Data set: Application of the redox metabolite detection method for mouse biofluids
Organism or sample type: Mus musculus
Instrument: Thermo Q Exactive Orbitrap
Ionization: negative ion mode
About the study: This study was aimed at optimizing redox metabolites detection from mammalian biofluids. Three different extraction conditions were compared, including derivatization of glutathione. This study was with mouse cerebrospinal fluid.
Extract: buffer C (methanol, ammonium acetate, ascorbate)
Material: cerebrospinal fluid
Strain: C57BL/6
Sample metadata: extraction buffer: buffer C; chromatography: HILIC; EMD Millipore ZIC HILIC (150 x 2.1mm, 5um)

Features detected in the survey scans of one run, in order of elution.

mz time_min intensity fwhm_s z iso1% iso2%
208.018 10.37 3.4e4 11 - - -
366.978 10.37 3.1e4 33 - - -
225.186 10.37 3.0e4 16 - - -
395.028 10.37 2.6e4 9 - - -
166.023 10.37 2.5e4 11 - - -
486.024 10.37 2.1e4 4 - - -
221.118 10.37 1.8e4 14 - - -
437.019 10.37 1.8e4 4 - - -
177.004 10.40 5.2e4 18 - - -
328.950 10.40 2.7e4 17 - - -
135.945 10.40 2.3e4 26 - - -
234.984 10.40 2.2e4 16 - - -
223.077 10.40 1.7e4 8 - - -
262.153 10.40 1.7e4 16 - - -
236.174 10.40 1.7e4 7 - - -
320.954 10.40 1.6e4 18 - - -
388.972 10.42 3.4e4 12 - - -
247.031 10.44 1.1e5 13 - - -
168.955 10.44 2.3e4 20 - - -
448.993 10.44 2.3e4 12 - - -
193.035 10.44 2.0e4 22 - - -
168.999 10.44 2.0e4 11 - - -
98.967 10.44 1.7e4 11 - - -
96.977 10.47 8.3e4 9 - - -
275.125 10.47 2.8e4 11 - - -
153.092 10.47 2.5e4 26 - - -
200.020 10.47 2.4e4 20 - - -
108.045 10.47 2.4e4 24 - - -
144.976 10.47 2.0e4 15 - - -
269.013 10.47 1.9e4 8 - - -
207.139 10.47 1.7e4 20 - - -
286.970 10.49 3.2e4 8 - - -
192.973 10.51 9.6e4 20 - - -
252.994 10.51 7.6e4 13 - - -
198.986 10.51 6.2e4 18 - - -
298.937 10.51 2.7e4 9 - - -
199.098 10.51 2.7e4 50 - - -
134.047 10.51 2.5e4 13 - - -
391.013 10.51 2.4e4 10 - - -
157.051 10.51 2.3e4 18 - - -
153.984 10.51 2.2e4 9 - - -
277.145 10.51 2.1e4 14 - - -
130.051 10.51 2.1e4 11 - - -
77.970 10.51 1.9e4 28 - - -
169.098 10.51 1.9e4 20 - - -
166.015 10.51 1.8e4 13 - - -
350.995 10.51 1.8e4 22 - - -
208.947 10.51 1.6e4 9 - - -
115.040 10.55 1.4e5 168 - - -
116.035 10.55 6.7e4 118 - - -
222.915 10.55 6.1e4 14 - - -
228.932 10.55 5.7e4 10 - - -
201.004 10.55 5.4e4 20 - - -
140.978 10.55 5.0e4 20 - - -
169.087 10.55 4.4e4 111 - - -
173.082 10.55 2.9e4 31 - - -
159.103 10.55 2.5e4 18 - - -
204.913 10.55 2.4e4 11 - - -
90.028 10.55 2.2e4 22 - - -
412.995 10.55 1.9e4 14 - - -
372.066 10.55 1.8e4 15 - - -
294.904 10.55 1.6e4 9 - - -
380.048 10.58 1.2e5 11 - - -
156.943 10.58 1.1e5 18 - - -
162.960 10.58 5.7e4 13 - - -
180.958 10.58 4.3e4 11 - - -
175.032 10.58 3.8e4 9 - - -
206.950 10.58 3.7e4 11 - - -
188.020 10.58 3.7e4 18 - - -
114.020 10.58 3.6e4 53 - - -
318.966 10.58 3.4e4 12 - - -
140.012 10.58 3.4e4 15 - - -
151.076 10.58 2.7e4 24 - - -
246.930 10.58 2.3e4 7 - - -
262.907 10.58 2.2e4 11 - - -
166.051 10.58 2.2e4 33 - - -
144.030 10.58 2.2e4 11 - - -
184.968 10.58 2.1e4 9 - - -
112.999 10.58 2.0e4 26 - - -
163.040 10.58 1.7e4 11 - - -
254.944 10.58 1.6e4 7 - - -
188.939 10.62 7.3e4 13 - - -
122.968 10.62 6.5e4 18 - - -
154.948 10.62 4.5e4 20 - - -
197.007 10.62 4.3e4 15 - - -
258.921 10.62 4.1e4 11 - - -
211.134 10.62 2.5e4 48 - - -
140.966 10.62 2.2e4 15 - - -
244.906 10.62 2.2e4 4 - - -
166.023 10.62 1.9e4 9 - - -
172.958 10.66 1.3e5 26 - - -
96.977 10.66 1.0e5 11 - - -
349.041 10.66 5.7e4 4 - - -
198.954 10.66 5.2e4 22 - - -
198.004 10.66 5.2e4 22 - - -
290.971 10.66 4.4e4 10 - - -
174.017 10.66 3.4e4 13 - - -
278.999 10.66 3.2e4 11 - - -
356.943 10.66 3.1e4 8 - - -
250.948 10.66 2.6e4 13 - - -
253.002 10.66 2.1e4 7 - - -
407.008 10.66 2.1e4 10 - - -
312.172 10.66 1.9e4 55 - - -
464.990 10.66 1.9e4 26 - - -
328.925 10.66 1.8e4 15 - - -
123.045 10.66 1.8e4 15 - - -
458.972 10.66 1.8e4 5 - - -
212.075 10.66 1.7e4 11 - - -
421.024 10.69 5.2e4 10 - - -
348.956 10.69 3.9e4 11 - - -
443.006 10.69 2.3e4 9 - - -
268.989 10.69 2.1e4 9 - - -
333.059 10.69 2.0e4 11 - - -
308.969 10.69 1.7e4 7 - - -
359.043 10.71 6.2e4 7 - - -
381.050 10.71 1.9e4 16 - - -
390.037 10.73 1.2e5 6 - - -
425.039 10.73 1.1e5 9 1 18 -
373.039 10.73 8.9e4 7 1 30 72
351.057 10.73 7.5e4 9 - - -
306.985 10.73 6.6e4 5 - - -
388.966 10.73 5.3e4 42 - - -
257.981 10.73 4.9e4 7 - - -
332.063 10.73 4.6e4 4 - - -
409.044 10.73 3.8e4 3 - - -
116.983 10.73 3.5e4 15 - - -
363.038 10.73 3.3e4 5 - - -
125.024 10.73 2.9e4 61 - - -
389.018 10.73 2.7e4 13 - - -
473.170 10.73 2.6e4 8 - - -
427.011 10.73 2.6e4 5 - - -
258.062 10.73 2.5e4 3 - - -
404.028 10.73 2.1e4 8 - - -
350.926 10.73 2.0e4 13 - - -
165.067 10.73 2.0e4 9 - - -
239.140 10.73 1.9e4 11 - - -
444.009 10.73 1.8e4 9 - - -
475.969 10.73 1.7e4 9 - - -
379.033 10.75 7.1e4 7 - - -
406.032 10.75 6.9e4 8 - - -
309.992 10.75 5.5e4 24 - - -
102.056 10.77 4.2e4 99 - - -
392.016 10.77 4.0e4 7 - - -
326.974 10.77 3.8e4 34 - - -
732.971 10.77 3.8e4 39 - - -
172.986 10.77 3.5e4 37 - - -
440.999 10.77 2.7e4 9 - - -
111.045 10.77 2.7e4 33 - - -
533.206 10.77 2.3e4 7 - - -
91.040 10.77 2.2e4 18 - - -
170.010 10.77 1.9e4 9 - - -
340.204 10.77 1.7e4 15 - - -
474.964 10.80 1.2e5 29 - - -
135.022 10.80 9.3e4 20 - - -
129.056 10.80 8.3e4 267 - - -
198.990 10.80 3.7e4 26 - - -
234.158 10.80 3.0e4 11 - - -
328.938 10.80 1.9e4 16 - - -
144.030 10.80 1.7e4 11 - - -
437.007 10.84 1.1e5 14 - - -
228.984 10.84 7.9e4 46 - - -
457.996 10.84 4.8e4 18 - - -
466.987 10.84 3.8e4 33 - - -
534.969 10.84 3.4e4 18 - - -
130.051 10.84 3.1e4 9 - - -
578.960 10.84 3.0e4 12 - - -
179.989 10.84 2.9e4 13 - - -
86.000 10.84 2.9e4 9 - - -
112.040 10.84 2.8e4 70 - - -
158.015 10.84 2.7e4 17 - - -
459.990 10.84 2.7e4 17 - - -
227.129 10.84 2.1e4 14 - - -
118.023 10.84 2.0e4 9 - - -
698.959 10.84 1.9e4 7 - - -
125.097 10.84 1.9e4 26 - - -
199.982 10.84 1.8e4 15 - - -
422.999 10.86 7.7e4 13 - - -
423.010 10.86 7.7e4 13 - - -
378.037 10.86 2.1e4 19 - - -
422.985 10.86 2.0e4 14 - - -
689.010 10.88 1.3e5 28 1 20 -
704.974 10.88 9.7e4 26 - - -
207.005 10.88 7.0e4 18 - - -
93.019 10.88 3.3e4 15 - - -
161.026 10.88 2.8e4 13 - - -
105.758 10.88 2.1e4 11 - - -
77.970 10.88 1.9e4 20 - - -
351.038 10.90 1.3e5 24 1 14 -
307.048 10.90 4.7e4 13 - - -
279.053 10.90 4.2e4 10 - - -
350.042 10.90 3.5e4 26 - - -
438.008 10.90 3.4e4 21 - - -
72.993 10.91 1.2e5 22 - - -
394.966 10.91 8.2e4 5 - - -
667.026 10.91 7.9e4 24 - - -
439.023 10.91 7.9e4 19 1 19 -
682.992 10.91 7.0e4 21 1 26 -
262.972 10.91 6.0e4 40 - - -
445.005 10.91 5.9e4 20 - - -
438.994 10.91 5.9e4 19 - - -
